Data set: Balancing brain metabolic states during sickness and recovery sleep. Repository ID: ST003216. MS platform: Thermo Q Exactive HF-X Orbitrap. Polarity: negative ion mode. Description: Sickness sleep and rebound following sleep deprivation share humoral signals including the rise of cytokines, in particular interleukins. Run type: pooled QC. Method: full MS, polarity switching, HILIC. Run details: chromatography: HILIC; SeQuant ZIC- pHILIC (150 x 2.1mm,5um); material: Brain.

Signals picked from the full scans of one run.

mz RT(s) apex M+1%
219.175 1280 3.2e6 -
129.092 1280 2.5e6 -
237.124 1280 2.2e6 -
171.139 1280 1.5e6 -
89.024 1280 1.3e6 -
199.170 1280 8.7e5 -
112.051 1283 2.1e6 -
73.029 1285 2.4e6 -
96.969 1285 2.1e6 -
135.945 1285 1.1e6 -
199.170 1285 8.3e5 -
179.056 1285 7.8e5 -
145.052 1285 4.2e5 -
163.062 1285 4.2e5 -
115.076 1288 4.5e6 -
91.022 1288 4.2e6 -
121.029 1291 3.8e6 -
174.041 1291 2.9e6 -
96.969 1291 2.1e6 -
157.123 1292 4.1e6 -
73.029 1292 2.3e6 -
93.034 1293 3.9e6 -
237.124 1293 2.2e6 -
116.928 1293 1.8e6 -
84.009 1293 1.3e6 -
166.993 1293 1.2e6 -
219.175 1294 3.1e6 -
109.041 1294 1.2e6 5
83.025 1294 1.1e6 -
91.030 1294 6.9e5 -
82.041 1294 5.8e5 -
145.052 1294 4.6e5 -
129.056 1294 4.6e5 8
136.051 1294 4.4e5 -
148.051 1294 3.9e5 -
163.062 1294 3.6e5 -
120.057 1294 3.3e5 -
81.046 1294 3.2e5 -
107.044 1294 3.1e5 -
93.034 1295 4.1e6 -
115.076 1296 4.8e6 -
115.076 1299 4.9e6 -
121.029 1300 3.9e6 -
116.928 1300 1.6e6 -
107.036 1301 7.5e5 -
132.057 1301 5.9e5 -
96.969 1303 2.1e6 -
87.045 1304 3.5e6 -
126.031 1304 8.9e5 -
179.056 1305 7.2e5 -
174.041 1307 3.3e6 -
219.175 1307 3.3e6 -
112.051 1307 2.0e6 -
93.034 1308 4.0e6 -
121.029 1309 4.0e6 -
73.029 1309 2.4e6 -
237.124 1309 2.3e6 -
157.123 1310 4.2e6 -
129.092 1310 2.6e6 -
143.108 1311 3.4e6 -
112.051 1314 2.1e6 -
126.031 1315 9.0e5 -
219.175 1316 3.3e6 -
174.041 1316 3.2e6 -
255.233 1316 3.2e6 -
73.029 1316 2.5e6 -
83.025 1317 9.3e5 -
101.061 1320 4.4e6 -
93.034 1320 4.3e6 -
87.045 1320 3.9e6 -
143.108 1320 3.5e6 -
219.175 1320 3.3e6 -
174.041 1320 3.1e6 -
96.969 1320 2.2e6 -
115.040 1320 9.3e5 -
138.019 1322 3.5e6 -
237.124 1322 2.4e6 -
121.029 1323 4.1e6 -
73.029 1323 2.6e6 -
107.036 1323 9.1e5 -
132.057 1323 5.9e5 -
163.062 1323 4.1e5 -
148.051 1323 3.7e5 -
93.034 1324 4.2e6 -
112.052 1325 2.0e6 -
101.061 1328 4.4e6 -
93.034 1328 4.2e6 -
121.029 1332 4.2e6 -
126.031 1332 9.5e5 -
91.030 1332 4.4e5 -
199.170 1333 9.5e5 -
132.057 1333 4.4e5 -
112.051 1335 1.9e6 -
87.045 1336 3.8e6 -
138.020 1336 3.6e6 -
73.029 1336 2.6e6 -
126.031 1336 8.8e5 -
165.041 1336 5.9e5 -
101.061 1338 4.6e6 -
93.034 1338 4.5e6 -
219.175 1338 3.4e6 -
85.029 1338 1.1e6 -
93.001 1338 7.9e5 -
171.139 1339 1.7e6 -
89.024 1340 1.6e6 -
174.041 1341 3.0e6 -
121.029 1343 4.3e6 -
87.045 1343 3.7e6 -
107.036 1346 7.1e5 -
199.170 1347 9.1e5 -
121.029 1348 4.1e6 -
165.041 1349 5.6e5 -
93.001 1350 7.8e5 -
138.019 1351 3.7e6 -
143.108 1351 3.6e6 -
219.175 1351 3.4e6 -
96.969 1351 2.1e6 -
84.009 1351 1.4e6 -
93.034 1352 4.5e6 -
129.092 1352 2.7e6 -
73.029 1352 2.6e6 -
166.994 1352 1.5e6 -
126.031 1355 8.8e5 -
107.036 1355 5.4e5 -
132.057 1355 4.2e5 -
136.051 1355 3.3e5 -
101.061 1356 4.5e6 -
116.928 1356 1.4e6 -
121.029 1358 4.1e6 -
93.034 1359 4.3e6 -
87.045 1359 3.9e6 -
255.233 1359 2.9e6 -
174.041 1360 3.0e6 -
112.052 1360 2.0e6 -
126.031 1362 8.2e5 -
121.029 1365 4.1e6 -
96.969 1365 2.1e6 -
106.041 1367 3.1e6 -
107.036 1367 4.5e5 -
126.031 1371 6.9e5 -
165.041 1371 5.8e5 -
138.019 1372 3.6e6 -
171.139 1372 1.7e6 -
157.123 1373 4.6e6 -
87.045 1373 3.8e6 -
174.041 1373 3.1e6 -
106.041 1373 1.7e6 -
93.034 1374 4.6e6 -
121.029 1374 4.4e6 -
143.108 1374 3.7e6 -
73.029 1374 2.6e6 -
89.024 1374 1.6e6 -
219.175 1375 3.5e6 -
93.035 1376 4.5e6 -
121.029 1376 4.3e6 -
84.009 1376 1.2e6 -
93.001 1376 7.9e5 -
73.029 1378 2.6e6 -
96.969 1378 2.1e6 -
84.009 1380 1.2e6 -
93.035 1381 4.4e6 -
138.020 1381 3.5e6 -
112.051 1382 2.0e6 -
255.233 1387 2.9e6 -
93.034 1388 4.4e6 -
87.045 1388 3.7e6 -
219.175 1388 3.5e6 -
129.092 1388 2.7e6 -
89.024 1388 1.7e6 -
166.994 1388 1.3e6 -
107.036 1388 4.3e5 -
91.030 1388 3.5e5 -
106.041 1389 3.2e6 5
126.031 1391 8.4e5 -
87.045 1392 3.6e6 -
84.009 1392 1.3e6 -
93.001 1392 8.3e5 -
166.994 1394 1.4e6 -
143.108 1395 3.6e6 -
73.029 1395 2.8e6 -
163.062 1400 3.2e5 -
87.045 1402 3.8e6 -
174.041 1402 3.0e6 -
237.124 1403 2.3e6 -
165.041 1403 5.9e5 -
121.029 1404 4.3e6 -
96.970 1404 2.2e6 -
107.036 1404 4.8e5 -
87.045 1408 3.6e6 -
121.029 1411 4.3e6 -
143.108 1412 3.9e6 -
121.029 1413 4.5e6 -
87.045 1413 3.9e6 -
219.175 1413 3.7e6 -
73.029 1413 2.7e6 -
85.029 1413 1.1e6 -
165.041 1413 6.3e5 -
138.020 1414 3.6e6 -
166.994 1414 1.4e6 -
93.001 1415 8.6e5 -
101.061 1421 4.7e6 -
112.052 1422 1.9e6 -
106.041 1424 3.0e6 5
85.029 1424 1.2e6 -
255.233 1426 3.0e6 -
96.970 1426 2.1e6 -
123.022 1426 3.1e5 -
93.034 1431 4.7e6 -
93.001 1431 8.7e5 -
112.052 1435 2.1e6 -
101.061 1437 4.5e6 -
199.170 1437 1.0e6 -
85.029 1439 1.1e6 -
107.036 1439 6.5e5 -
132.057 1439 5.5e5 -
145.052 1439 3.5e5 -
136.051 1439 3.5e5 -
163.062 1439 3.4e5 -
148.052 1439 3.1e5 -
133.052 1439 3.0e5 -
143.108 1442 3.8e6 -
73.029 1442 2.7e6 -
219.175 1443 3.7e6 -
138.020 1443 3.6e6 -
174.041 1443 2.9e6 -
126.031 1445 8.2e5 -
174.041 1446 3.1e6 -
143.108 1447 3.7e6 -
166.994 1447 1.4e6 -
123.021 1450 4.3e5 -
96.970 1452 2.2e6 -
165.041 1452 6.1e5 -
126.031 1453 8.7e5 -
121.029 1454 4.6e6 -
101.061 1455 4.6e6 -
219.175 1455 3.7e6 -
138.019 1455 3.7e6 -
73.029 1455 2.8e6 -
129.092 1455 2.7e6 -
85.029 1455 1.1e6 -
93.001 1455 9.4e5 -
123.056 1455 7.1e5 -
132.057 1455 5.6e5 -
120.057 1455 4.7e5 -
148.051 1455 3.9e5 -
145.052 1455 3.8e5 -
134.036 1455 3.4e5 -
93.034 1456 4.6e6 -
255.233 1456 3.2e6 -
112.052 1456 1.5e6 -
107.036 1456 7.0e5 -
78.959 1456 4.9e5 -
123.022 1456 4.6e5 -
163.062 1456 3.6e5 -
199.170 1458 1.1e6 -
128.035 1459 4.6e6 -
128.035 1461 4.7e6 -
93.034 1462 4.7e6 -
84.009 1462 1.4e6 -
112.985 1462 9.0e5 -
102.056 1463 4.4e5 -
138.020 1468 3.6e6 -
96.970 1468 2.1e6 -
166.994 1468 1.4e6 -
87.045 1469 3.7e6 -
121.029 1472 4.4e6 -
101.061 1474 4.5e6 -
87.045 1474 3.9e6 -
84.009 1474 1.3e6 -
83.025 1474 1.2e6 -
136.051 1474 3.0e5 -
121.029 1475 4.5e6 -
128.035 1480 4.7e6 -
112.052 1480 1.7e6 -
76.970 1480 3.8e5 -
101.061 1483 4.4e6 -
93.034 1483 4.4e6 -
255.233 1483 3.1e6 -
106.041 1485 4.0e6 -
121.029 1488 4.4e6 -
123.022 1488 4.8e5 -
138.020 1490 3.5e6 -
128.035 1491 4.7e6 -
101.061 1492 4.6e6 -
107.036 1492 8.1e5 -
132.057 1492 5.7e5 -
163.062 1492 3.9e5 -
145.052 1492 3.2e5 -
107.044 1492 3.0e5 -
101.024 1493 6.5e5 -
93.034 1494 4.6e6 -
171.139 1494 1.9e6 -
166.994 1495 1.4e6 -
128.035 1500 4.5e6 -
101.061 1500 4.5e6 -
87.045 1501 3.7e6 -
96.970 1501 2.1e6 -
85.029 1501 1.1e6 -
126.031 1501 8.3e5 -
106.041 1502 2.6e6 -
93.034 1507 4.5e6 -
73.029 1507 2.9e6 -
121.029 1508 4.5e6 -
129.092 1508 2.8e6 -
145.052 1509 3.2e5 -
163.062 1509 3.1e5 -
101.061 1510 4.6e6 -
121.029 1510 4.4e6 -
128.035 1511 4.6e6 -
93.035 1514 4.6e6 -
84.009 1515 1.3e6 -
87.045 1516 4.0e6 -
174.041 1516 2.9e6 -
112.052 1516 1.8e6 -
107.036 1518 2.1e6 -
132.057 1518 1.3e6 -
121.052 1518 1.0e6 -
163.062 1518 9.2e5 -
145.052 1518 7.0e5 -
133.052 1518 5.9e5 -
148.052 1518 5.7e5 -
122.036 1518 5.3e5 -
136.051 1518 4.9e5 -
134.036 1518 4.8e5 -
131.036 1518 4.3e5 -
120.057 1518 4.0e5 -
147.068 1518 4.0e5 -
157.052 1518 3.6e5 -
175.062 1518 3.4e5 -
130.041 1518 3.3e5 -
118.041 1518 3.2e5 -
108.020 1518 3.2e5 -
150.067 1518 3.1e5 -
159.068 1518 3.0e5 -
106.041 1519 4.4e6 5
102.056 1520 4.6e5 -
93.034 1522 4.4e6 -
123.022 1523 4.7e5 -
101.061 1526 4.3e6 -
106.041 1528 5.0e6 5
109.041 1528 1.1e6 5
145.052 1528 3.9e5 -
128.035 1530 4.6e6 -
107.036 1530 6.6e5 -
91.030 1530 6.0e5 -
82.041 1530 5.2e5 -
120.057 1530 4.1e5 -
163.062 1530 3.7e5 -
136.051 1530 3.6e5 -
133.052 1530 3.4e5 -
111.056 1530 3.3e5 -
93.034 1532 4.6e6 -
143.108 1532 3.7e6 -
85.029 1532 1.2e6 -
255.233 1533 3.2e6 -
101.061 1534 4.6e6 -
138.020 1534 3.8e6 -
84.009 1534 1.2e6 -
128.035 1536 4.5e6 -
93.001 1540 9.5e5 -
87.045 1542 3.8e6 -
93.034 1544 4.8e6 -
78.959 1545 4.6e5 -
128.035 1549 4.3e6 -
93.034 1550 4.5e6 -
93.034 1552 4.5e6 -
101.061 1553 4.4e6 -
163.062 1553 4.4e5 -
106.041 1555 4.1e6 -
138.020 1555 3.6e6 -
166.994 1555 1.5e6 -
91.030 1555 4.6e5 -
128.035 1557 4.4e6 -
